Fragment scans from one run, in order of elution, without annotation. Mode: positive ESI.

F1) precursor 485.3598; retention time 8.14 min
mass = { 158.9798,228.9549,239.0531,275.2470,295.7175,300.1548,312.2547,378.9665,483.2915,485.3585 };
rel_int = { 3,3,4,3,4,3,3,4,4,100 };

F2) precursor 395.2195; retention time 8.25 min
mass = { 116.9845,170.9941,173.0119,174.9906,177.0040,181.0519,185.0089,189.0058,191.0029,191.0185 };
rel_int = { 25,39,30,87,46,26,25,100,26,30 };

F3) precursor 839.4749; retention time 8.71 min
mass = { 207.0956,295.1564,383.1711,567.3118,568.3198,655.3241,656.3495,751.4260,752.4286,839.4766 };
rel_int = { 2,6,3,6,3,2,2,7,2,100 };

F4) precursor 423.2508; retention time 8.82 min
mass = { 148.9641,170.9958,173.0084,174.9891,177.0017,189.0056,191.0004,191.0172,195.0655,203.0193 };
rel_int = { 28,38,37,84,37,100,25,32,33,23 };

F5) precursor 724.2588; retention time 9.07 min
mass = { 624.1752,627.1638,667.1979,668.2094,669.1996,683.2324,684.2346,685.2296,686.2375 };
rel_int = { 2,5,9,3,3,100,38,45,8 };

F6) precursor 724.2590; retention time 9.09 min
mass = { 177.1133,255.0314,293.3020,433.1159,646.0035,669.2082,683.2349,684.2219,685.2271,686.2338 };
rel_int = { 8,8,7,7,7,7,100,12,54,10 };

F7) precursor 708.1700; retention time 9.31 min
mass = { 165.0550,211.0963,225.0397,301.0581,304.9542,358.0668,519.5732,540.8152,622.0445,708.1663 };
rel_int = { 11,15,14,24,12,17,12,13,15,100 };

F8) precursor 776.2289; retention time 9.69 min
mass = { 223.0630,225.0424,281.0531,299.0629,300.0670,355.0689,356.0692,359.0303,371.1007,429.0880 };
rel_int = { 29,19,17,62,14,100,34,42,21,21 };

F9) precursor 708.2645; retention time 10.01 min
mass = { 333.0691,651.2047,667.2388,667.3071,668.2391,668.7385,669.2341,670.2424,671.2222,685.2527 };
rel_int = { 5,9,100,6,36,6,50,8,6,10 };

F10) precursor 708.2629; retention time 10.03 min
mass = { 317.0312,383.0852,651.2070,667.2359,667.7333,668.2389,669.2335,670.2311,671.2138,685.2449 };
rel_int = { 5,5,9,100,6,42,61,18,7,6 };

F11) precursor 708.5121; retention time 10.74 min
mass = { 439.2039,495.2651,496.2692,551.3268,552.3342,607.3894,608.3918,663.4515,664.4558,706.4827 };
rel_int = { 19,69,27,100,29,71,21,50,26,25 };

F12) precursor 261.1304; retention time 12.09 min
mass = { 125.0848,147.0806,149.1020,150.1132,151.0984,173.0945,201.1357,218.1186,219.1217,261.1309 };
rel_int = { 7,6,6,10,6,7,6,11,10,100 };

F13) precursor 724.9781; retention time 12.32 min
mass = { 582.0187,602.0264,681.9547,683.9495,685.9505,701.9611,702.9621,703.9594,704.9683,711.9582 };
rel_int = { 9,8,16,28,8,100,18,51,8,13 };

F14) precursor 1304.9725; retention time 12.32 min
mass = { 683.9534,684.9595,685.9496,701.9609,702.9654,703.9594,704.9628,711.9561,713.9605,1304.9705 };
rel_int = { 16,2,6,100,11,38,4,13,4,14 };

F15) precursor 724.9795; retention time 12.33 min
mass = { 582.0164,602.0270,681.9583,683.9522,685.9396,701.9618,702.9611,703.9608,711.9587,713.9551 };
rel_int = { 7,6,13,23,6,100,14,45,13,6 };

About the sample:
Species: Mus musculus
Instrument: impact
This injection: health: healthy; method: C18 RP-UHPLC, Bruker Maxis Impact, positive ESI; extract: methanol-water (1:1); material: caecum tissue
Project: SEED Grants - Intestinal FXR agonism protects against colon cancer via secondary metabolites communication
